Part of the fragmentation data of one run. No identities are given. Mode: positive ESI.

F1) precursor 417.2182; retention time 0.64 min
417.2171: 999
119.0851: 811
120.0885: 562
121.0920: 127
135.0788: 47
136.0833: 32
133.0639: 30
91.0534: 28
134.0665: 25
117.0690: 25

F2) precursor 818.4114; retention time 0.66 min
415.2104: 999
432.2360: 504
387.1791: 300
818.4105: 223
404.2045: 135
119.0840: 124
281.1366: 46
135.0792: 37

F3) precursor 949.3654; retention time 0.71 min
453.1675: 999
535.1666: 344
949.3744: 250
889.3514: 143
475.1575: 92
867.3653: 32
437.2024: 31

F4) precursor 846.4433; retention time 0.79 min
415.2097: 999
432.2368: 309
119.0855: 112
846.4390: 109
281.1381: 70
135.0802: 30

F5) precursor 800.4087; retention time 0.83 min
415.2095: 999
369.1830: 494
432.2367: 340
386.2080: 284
800.4105: 205
119.0852: 125
313.1183: 99
281.1381: 67
135.0789: 31

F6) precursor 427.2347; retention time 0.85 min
427.2351: 999
59.0621: 464
284.1687: 50
283.1786: 31
133.0665: 26
391.3226: 15

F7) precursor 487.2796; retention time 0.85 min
487.2814: 999
59.0626: 231
88.1133: 40
470.3929: 35
469.3802: 23
427.1485: 22
427.2151: 22
73.0770: 18
416.3578: 12
326.0778: 9
119.0828: 8

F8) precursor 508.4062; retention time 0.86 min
473.3604: 999
491.3674: 522
455.3482: 402
403.3572: 182
223.1704: 176
437.3409: 150
419.3097: 99
377.2650: 94
249.1847: 89
385.3296: 85
427.3430: 80
119.0842: 77
413.3427: 72
267.1940: 70

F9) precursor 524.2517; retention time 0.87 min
451.1618: 999
395.0987: 192
524.2562: 151
331.1309: 103
433.1511: 68
387.1922: 61
507.2279: 58
377.0878: 41

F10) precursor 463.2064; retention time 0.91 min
463.2130: 999
59.0621: 284
422.1772: 96
403.1357: 87
381.1081: 47
446.2375: 38
445.3295: 35
403.1982: 34
446.1133: 32
428.2394: 31
446.3433: 31
428.2991: 31
365.1403: 28
421.1804: 24

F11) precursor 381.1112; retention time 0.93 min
381.1081: 999
260.9536: 115
321.1382: 68
239.1222: 40
257.1404: 39
200.9749: 37
364.2927: 26

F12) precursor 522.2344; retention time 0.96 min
449.1503: 999
393.0875: 385
522.2411: 133
337.0249: 105
505.2157: 88
260.9931: 51

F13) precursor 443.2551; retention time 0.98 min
443.2535: 999
59.0623: 444
389.3377: 144
382.1998: 109
272.0553: 73
119.0832: 71
339.0077: 47
155.0150: 40
147.1198: 34
120.0835: 33
127.1486: 30
256.9970: 27
357.0188: 27
323.2206: 26

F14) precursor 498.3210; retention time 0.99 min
498.3176: 999
102.1270: 737
481.3740: 456
372.9687: 438
438.1915: 302
463.3456: 301
283.1736: 202
295.2192: 153
397.1144: 111
327.2050: 108
481.3577: 88
256.9653: 85
437.1909: 70
463.1050: 57

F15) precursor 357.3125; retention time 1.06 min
59.0616: 999
340.1750: 982
256.9604: 560
283.1109: 490
338.9753: 429
227.0521: 351
284.1183: 245
284.1014: 221
274.9764: 193
255.9633: 140
134.1006: 101
119.0855: 95
58.0750: 67
88.1152: 55

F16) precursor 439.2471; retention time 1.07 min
119.0845: 999
439.2509: 958
261.1078: 684
256.9638: 613
214.9515: 479
403.3183: 299
239.1486: 279
422.3573: 196
223.1694: 190
133.0639: 189
387.3177: 167
272.8951: 140
257.9706: 137
421.2061: 131

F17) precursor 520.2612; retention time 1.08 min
503.2298: 999
520.2578: 150
447.1719: 116
184.0712: 89
217.0973: 83
185.0759: 54
502.3192: 35

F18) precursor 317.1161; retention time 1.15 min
317.1143: 999
282.2473: 635
256.9633: 602
300.2588: 336
274.9792: 193
246.2284: 180
264.2386: 120
95.0841: 64
299.2756: 47
292.9805: 47
98.9745: 46
196.9531: 46
96.0920: 40
137.1322: 40

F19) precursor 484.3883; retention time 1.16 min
484.3827: 999
467.3663: 968
431.3508: 520
449.3622: 478
413.3395: 254
403.3543: 244
88.1122: 242
327.1991: 166
133.0852: 96
421.3718: 81
389.3430: 62
229.2155: 61
89.0613: 58
395.3308: 52

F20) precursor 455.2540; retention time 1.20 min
59.0628: 999
455.2540: 895
395.3648: 68
419.3653: 63
414.2757: 55
401.3507: 55
119.0822: 45
228.1932: 41
377.3245: 40
316.8836: 36
109.1053: 36

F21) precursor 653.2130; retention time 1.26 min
653.2169: 999
593.2976: 141
59.0625: 106
532.9212: 60
184.0717: 32
618.3566: 26
617.1815: 26
474.2009: 23
591.2626: 19
104.1070: 19
357.2633: 10
239.1263: 8
532.2616: 6

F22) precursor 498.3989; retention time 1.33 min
498.3951: 999
327.2010: 418
481.3698: 244
133.0858: 159
372.9691: 93
463.3777: 91
177.1099: 77
89.0603: 70
385.0093: 48
481.2838: 40
445.3604: 29
481.3459: 27
427.3322: 25
390.9729: 24

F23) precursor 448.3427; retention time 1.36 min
448.3421: 999
431.1751: 489
375.1109: 115
271.2079: 45
223.0524: 45
319.0475: 37
85.0300: 30
279.1157: 26
335.1802: 25
159.0788: 18
121.1005: 16

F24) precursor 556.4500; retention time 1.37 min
521.4166: 999
539.4275: 458
503.4074: 290
556.4450: 147
391.3530: 95
379.2880: 83
485.3978: 65
223.1687: 59
361.2727: 51
343.2669: 50
279.2356: 47
375.3587: 42
405.3753: 39
389.3069: 35

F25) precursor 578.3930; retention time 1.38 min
520.3384: 999
578.3911: 149
184.0729: 136
502.3282: 45
451.1638: 45

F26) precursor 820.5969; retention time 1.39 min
820.5956: 999
542.3188: 383
635.3828: 109
133.0858: 30
483.2505: 25
716.2763: 15
177.1108: 15
803.5665: 12

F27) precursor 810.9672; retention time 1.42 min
551.3146: 999
808.3861: 894
559.3013: 831
542.3271: 657
104.1060: 642
502.3333: 611
582.2847: 591
184.0715: 540
543.3328: 496
539.3086: 494
558.2934: 448
558.2770: 382
520.3437: 338
551.8125: 304

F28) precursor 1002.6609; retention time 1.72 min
1002.6580: 999
991.6647: 182
496.3382: 61
518.3209: 36
992.6757: 15
754.9938: 12
510.3517: 8
104.1063: 8
478.3284: 7
534.2994: 6

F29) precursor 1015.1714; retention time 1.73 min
1015.1589: 999
518.3201: 972
519.3232: 900
459.2463: 357
460.2518: 277
520.3295: 260
1013.6420: 210
496.3389: 135
104.1069: 53
991.6696: 46
461.2450: 44
1012.4262: 31

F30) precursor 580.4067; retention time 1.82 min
522.3547: 999
580.4094: 180
184.0725: 167
504.3484: 65

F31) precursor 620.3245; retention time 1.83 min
620.3212: 999
560.3007: 127
504.2771: 76
457.2039: 40
184.0726: 37
104.1070: 36
445.2018: 29
501.2296: 28
321.2103: 26
441.2097: 15
475.2097: 11
236.9837: 10
560.1940: 10
162.9456: 8

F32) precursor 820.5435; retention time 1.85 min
820.5385: 999
518.3197: 761
540.3043: 249
539.8103: 177
437.2042: 171
459.2496: 165
680.4343: 114
539.3203: 66
539.3013: 37
679.9376: 35
502.3432: 35
516.3475: 28
510.2768: 28
522.3529: 24

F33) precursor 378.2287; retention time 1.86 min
319.1944: 999
378.2289: 209
337.2048: 181
249.0627: 73
257.9618: 64
320.1943: 57
305.1270: 55
256.9668: 37

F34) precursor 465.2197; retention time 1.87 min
235.1464: 999
331.1458: 482
220.1240: 365
237.1625: 258
465.2159: 238
281.1047: 184
197.0673: 139
223.1451: 139
119.0831: 138
225.0667: 127
313.1345: 93
430.3429: 76
167.0614: 72
205.0969: 40

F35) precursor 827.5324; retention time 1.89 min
546.3433: 999
547.2953: 767
547.3445: 621
827.5421: 588
495.7450: 483
687.4244: 359
545.3470: 218
444.2001: 203
544.3335: 155
545.3252: 145
496.2491: 143
486.2552: 137
546.8204: 112
687.3992: 98

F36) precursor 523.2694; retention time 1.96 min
184.0731: 999
505.3470: 424
185.0759: 271
104.1072: 202
124.9997: 54
105.1105: 49
340.2922: 44
86.0973: 34

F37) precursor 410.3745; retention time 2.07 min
410.3750: 999
59.0627: 549
393.3214: 114
59.0842: 100
393.1912: 86
375.2929: 84
167.0382: 37
88.1089: 27
150.0215: 18

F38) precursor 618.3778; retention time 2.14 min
618.3763: 999
88.1125: 290
531.2670: 22

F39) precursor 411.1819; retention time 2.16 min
411.1778: 999
310.1666: 483
351.2142: 310
133.0621: 248
370.1916: 95
133.0857: 57
304.6938: 43
394.3643: 33
243.1043: 26
150.0262: 20
149.0252: 20
89.0562: 16

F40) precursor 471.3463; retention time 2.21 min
471.3423: 999
310.1699: 223
453.1847: 116
411.2108: 51
370.1954: 43
328.1817: 31
453.2025: 18
351.1974: 16
295.1932: 14
107.0824: 9

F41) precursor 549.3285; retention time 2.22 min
532.2751: 999
119.0849: 336
120.0884: 131
398.2000: 98
263.1251: 71
133.0636: 61
264.1307: 61
412.1815: 51
397.1994: 41

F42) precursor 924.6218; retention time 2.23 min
394.3521: 999
377.3244: 603
195.1222: 311
510.3538: 60
531.2644: 35
804.5350: 33
804.3671: 32

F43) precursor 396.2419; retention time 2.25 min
295.1949: 999
313.2049: 184
355.2141: 137
197.1248: 49
379.3236: 47
373.2278: 42
195.1228: 42

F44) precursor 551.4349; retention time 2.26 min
295.1949: 999
534.2823: 856
551.4375: 843
313.2068: 202
119.0850: 194
120.0891: 121
414.1885: 61
400.2252: 52
399.2041: 50
533.2891: 47
238.1649: 43
133.0638: 39
121.0905: 36
134.0670: 33

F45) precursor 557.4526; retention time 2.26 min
301.2102: 999
557.4493: 586
437.2050: 234
455.2249: 110
540.4406: 88
429.2622: 87
539.4484: 75
497.2299: 54
522.4132: 53
497.2440: 38
395.1675: 34

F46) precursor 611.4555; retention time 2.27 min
295.1944: 999
551.4337: 726
611.4467: 283
313.2050: 211
576.4689: 176
594.4810: 176
355.2198: 135
558.4572: 68
569.4470: 59
279.2326: 58
280.2340: 41

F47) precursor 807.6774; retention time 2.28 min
551.4332: 999
807.6718: 702
295.1912: 582
569.4457: 182
313.2031: 115
747.3594: 77
687.3306: 60
551.2668: 59
747.4086: 56
679.3983: 53
679.4572: 53
747.4720: 52
553.2487: 48
747.3407: 31

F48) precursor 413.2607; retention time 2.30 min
413.2636: 999
295.1968: 308
301.1385: 140
313.2009: 104
354.2344: 40
353.2403: 32
355.2180: 28
59.0637: 24
133.0628: 20
171.0081: 13

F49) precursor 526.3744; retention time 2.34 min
526.3717: 999
184.0726: 341
185.0758: 165
509.1820: 106
186.0765: 95
327.2022: 35
508.3661: 28
453.1259: 21
509.3960: 16
125.0002: 14
223.0514: 11
133.0851: 11
86.0974: 10

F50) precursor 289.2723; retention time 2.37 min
272.2431: 999
189.1285: 936
107.0689: 626
57.0696: 343
121.0991: 167

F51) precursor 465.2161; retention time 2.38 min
235.1468: 999
331.1482: 855
220.1239: 367
223.1498: 226
237.1637: 177
361.2072: 142
403.1978: 112
251.1402: 94
465.2207: 92
305.2339: 86
345.2069: 73
281.1033: 72
361.1987: 61
131.0849: 60

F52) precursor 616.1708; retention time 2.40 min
616.1736: 999
557.1578: 157
337.2316: 51
338.2397: 23
520.2443: 23
498.1417: 12
580.3479: 12
614.2197: 6
556.3290: 6

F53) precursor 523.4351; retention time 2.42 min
403.2100: 999
184.0706: 412
463.2291: 319
505.4238: 226
463.2076: 167
59.0618: 142
185.0804: 128
421.2218: 112
505.3463: 108
505.3253: 64
506.3647: 51
487.4168: 50
481.2328: 50
104.1061: 46

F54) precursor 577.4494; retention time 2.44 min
321.2114: 999
559.4666: 599
339.2206: 242
391.3590: 187
279.2337: 177
541.4629: 134
375.3578: 68
517.3188: 65
185.1125: 59
322.2183: 50
139.1097: 48
449.2527: 44
435.3547: 43
95.0875: 42

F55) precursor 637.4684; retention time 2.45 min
321.2101: 999
577.4533: 698
339.2197: 159
524.3674: 73
184.0734: 53
381.2445: 53
506.3497: 53
381.2248: 51
577.2902: 45
581.2462: 36
521.2671: 36
104.1070: 34

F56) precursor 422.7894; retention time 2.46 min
422.7940: 999
321.2099: 675
323.2274: 383
184.0754: 264
322.2119: 191
192.9514: 191
296.0551: 155
162.9453: 146
136.9280: 127
240.1048: 118
112.9917: 113
341.2300: 106
118.9245: 89
208.0049: 71

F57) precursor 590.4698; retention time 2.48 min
530.3740: 999
573.4534: 676
555.4372: 430
573.4186: 276
537.4318: 195
59.0624: 194
279.2336: 165
449.2457: 148
471.3126: 87
530.4115: 81
555.4221: 71
471.2952: 65
387.3253: 59
173.1269: 53

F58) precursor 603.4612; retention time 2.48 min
321.2098: 999
603.4650: 628
339.2230: 130

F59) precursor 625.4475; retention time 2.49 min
625.4404: 999
524.3635: 826
563.3218: 235
184.0697: 95
104.1066: 87
343.2112: 61
59.0622: 60
343.1974: 57
526.3697: 51
507.2765: 40
565.1829: 31
506.3535: 30
449.2145: 28

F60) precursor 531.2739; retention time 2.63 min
531.2744: 999
119.0852: 599
133.0646: 100
397.2028: 87
263.1272: 78
411.1814: 66
472.3060: 52
307.1162: 49
243.1025: 26
235.1451: 21

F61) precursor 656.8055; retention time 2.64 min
639.3102: 999
637.3026: 505
583.2466: 441
581.2407: 209
656.8121: 153
640.3118: 114
582.2458: 112
527.1865: 106
654.3296: 62
526.1827: 55
638.3064: 46
525.1802: 46
584.2524: 45
337.0221: 32

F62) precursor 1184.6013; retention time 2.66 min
531.2715: 999
1184.5946: 451
548.2987: 113
637.3046: 84
547.3560: 60
546.3500: 51
397.2007: 50
119.0853: 30

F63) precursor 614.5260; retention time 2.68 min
281.2466: 999
317.2707: 773
579.4965: 715
597.5119: 517
299.2575: 470
561.4879: 405
263.2379: 286
614.5347: 281
245.2248: 134
280.2368: 82
543.4708: 57
419.3470: 52
554.2614: 47
175.1482: 46

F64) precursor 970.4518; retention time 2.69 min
970.4578: 999
659.2882: 283
660.2943: 156
654.3293: 110
637.3054: 102
661.3066: 60
546.3430: 53
637.2831: 52
651.7888: 51
660.2704: 43
613.4995: 43
660.2593: 42
638.3126: 42
643.3144: 40

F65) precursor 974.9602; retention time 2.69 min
637.3035: 999
974.9573: 899
659.2828: 730
654.3308: 190
638.3079: 162
581.2430: 124
639.3081: 80
660.2878: 43
640.3063: 41
966.4437: 40

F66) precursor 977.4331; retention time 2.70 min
659.2847: 999
977.4363: 955
660.2858: 69

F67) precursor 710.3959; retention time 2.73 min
710.3927: 999
581.2371: 132
74.0977: 106
525.1725: 78
637.2918: 63
393.0865: 31
469.1246: 22
364.3436: 19
337.0335: 19
648.2947: 17
650.4072: 17
543.8254: 10
527.3771: 10
239.0428: 9

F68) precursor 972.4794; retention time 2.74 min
637.3041: 999
654.3291: 297
972.4796: 271
581.2415: 113
638.3082: 49

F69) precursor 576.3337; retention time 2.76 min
531.2725: 999
576.3309: 620
119.0860: 310
397.2046: 128
263.1287: 104
133.0659: 81
411.1810: 56
558.4517: 51
307.1193: 40
235.1459: 30

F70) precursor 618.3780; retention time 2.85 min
618.3749: 999
88.1129: 488
531.2745: 66
337.2331: 25
338.2422: 23
340.2479: 19
119.0868: 17

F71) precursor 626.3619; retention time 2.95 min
626.3575: 999
88.1127: 224
609.3964: 140
433.3925: 111
433.3669: 88
432.3894: 44
165.0898: 31
166.0939: 31
431.3792: 25
167.0716: 18
609.4726: 17
431.3962: 16
516.2714: 14
591.4704: 13

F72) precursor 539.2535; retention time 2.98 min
539.2556: 999
184.0731: 605
159.0804: 302
521.3796: 205
185.0761: 134
175.0141: 97
104.1084: 96
483.1948: 92
522.4114: 79
521.3561: 75
231.0780: 74
504.4100: 67
131.0837: 57
479.1938: 56

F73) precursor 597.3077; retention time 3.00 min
597.3081: 999
537.2815: 459
562.4879: 293
455.1320: 157
281.2470: 117
59.0622: 116
580.5015: 113
403.2073: 105
579.4991: 90
317.2643: 71
429.3666: 67
269.1399: 65
319.2264: 59
165.0877: 54

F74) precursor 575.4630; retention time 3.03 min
575.4661: 999
433.1494: 181
557.4555: 150
377.0890: 71
335.1806: 32
271.1979: 32
573.6541: 28
403.3602: 23
321.0384: 21
321.2686: 17
557.4182: 17
539.4156: 16
521.4218: 16
461.3621: 16

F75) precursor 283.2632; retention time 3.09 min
114.9593: 999
102.9674: 401
177.1633: 395
69.0709: 328
265.2490: 322
247.2350: 311
55.0571: 293
211.2066: 287
265.2567: 214
114.9722: 212
95.0902: 193
83.0841: 180
163.1448: 168
162.9853: 84

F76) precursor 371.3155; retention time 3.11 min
59.0618: 999
330.2477: 542
354.3480: 481
259.1841: 343
310.3078: 338
111.0459: 202
129.0475: 145
353.3378: 120
330.2325: 116
129.0556: 73
101.0592: 64

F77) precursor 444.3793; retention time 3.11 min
324.2269: 999
444.3773: 281
323.2255: 278
342.2409: 214
59.0627: 177
310.2097: 144
384.2456: 123
381.3737: 56
315.1697: 42
341.2305: 41
309.2118: 38
408.3912: 37
384.2790: 31
315.1828: 30

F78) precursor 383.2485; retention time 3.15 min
323.2242: 999
383.2489: 219
341.2351: 201

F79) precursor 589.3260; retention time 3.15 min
589.3214: 999
59.0614: 360
59.0814: 24

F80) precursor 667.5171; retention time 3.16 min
667.5154: 999
323.2250: 801
607.4898: 736
341.2359: 166
309.2101: 162
383.2466: 129
625.5123: 79
327.2197: 42

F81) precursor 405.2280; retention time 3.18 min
405.2291: 999
323.2239: 151
345.2211: 90
364.2573: 46
370.2956: 35
81.0678: 33
341.2229: 22
323.2392: 22
341.2406: 22
205.0780: 9

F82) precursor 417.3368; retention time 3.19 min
400.2473: 999
364.3573: 318
417.3380: 302
400.3449: 296
353.3129: 278
399.3155: 222
382.3860: 212
301.2190: 193
246.2242: 174
399.3769: 148
196.1736: 104
287.2010: 63
284.2713: 62

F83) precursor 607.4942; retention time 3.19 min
323.2252: 999
607.4943: 994
341.2381: 261

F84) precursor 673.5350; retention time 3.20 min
329.2430: 999
673.5319: 439
367.2821: 194
613.5032: 117
548.0220: 52
631.5082: 51
389.2686: 42
613.4137: 37
613.4705: 30

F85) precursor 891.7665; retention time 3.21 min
607.4987: 999
323.2249: 555
891.7664: 530
341.2399: 190
625.4982: 69
547.4357: 62
787.4890: 33

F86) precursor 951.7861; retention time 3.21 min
667.5166: 999
951.7855: 274
607.4943: 187
891.7628: 116
323.2250: 61

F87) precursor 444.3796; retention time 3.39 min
324.2297: 999
444.3776: 639
59.0623: 448
323.2259: 321
342.2408: 207
384.2530: 186
310.2141: 134
341.2371: 93
315.1818: 69
409.3724: 65
383.2556: 63
427.3089: 60
309.2063: 54
427.3761: 46

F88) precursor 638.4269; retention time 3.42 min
638.4239: 999
59.0622: 201
582.2701: 74
354.1949: 60
354.1786: 40
353.1854: 40
582.2920: 39
603.3643: 33
582.2325: 32
393.0821: 32
161.1323: 29
394.0897: 21
581.2669: 19
470.1314: 17

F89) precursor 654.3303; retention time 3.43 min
637.3174: 999
654.3340: 225
581.2544: 102
353.1846: 33

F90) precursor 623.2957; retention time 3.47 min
623.2969: 999
563.2172: 335
59.0618: 113
481.2141: 73
563.2396: 72
415.0261: 66
413.2544: 60
581.2275: 56
558.2558: 52
563.3879: 44
496.9890: 41
582.2358: 36
565.3494: 35
393.1566: 29

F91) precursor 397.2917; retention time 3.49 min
397.2939: 999
285.1663: 251
173.0422: 174
155.0298: 162
256.9669: 113
337.2367: 56
119.0849: 50
338.9698: 46
59.0742: 45
216.9511: 45
88.1133: 28
59.0615: 25
379.3531: 25
355.2590: 20

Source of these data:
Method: positive mode
Run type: pooled QC
Project: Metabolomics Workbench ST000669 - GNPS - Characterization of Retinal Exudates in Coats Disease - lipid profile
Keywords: Metabolomics Workbench, ST000669, MS analysis
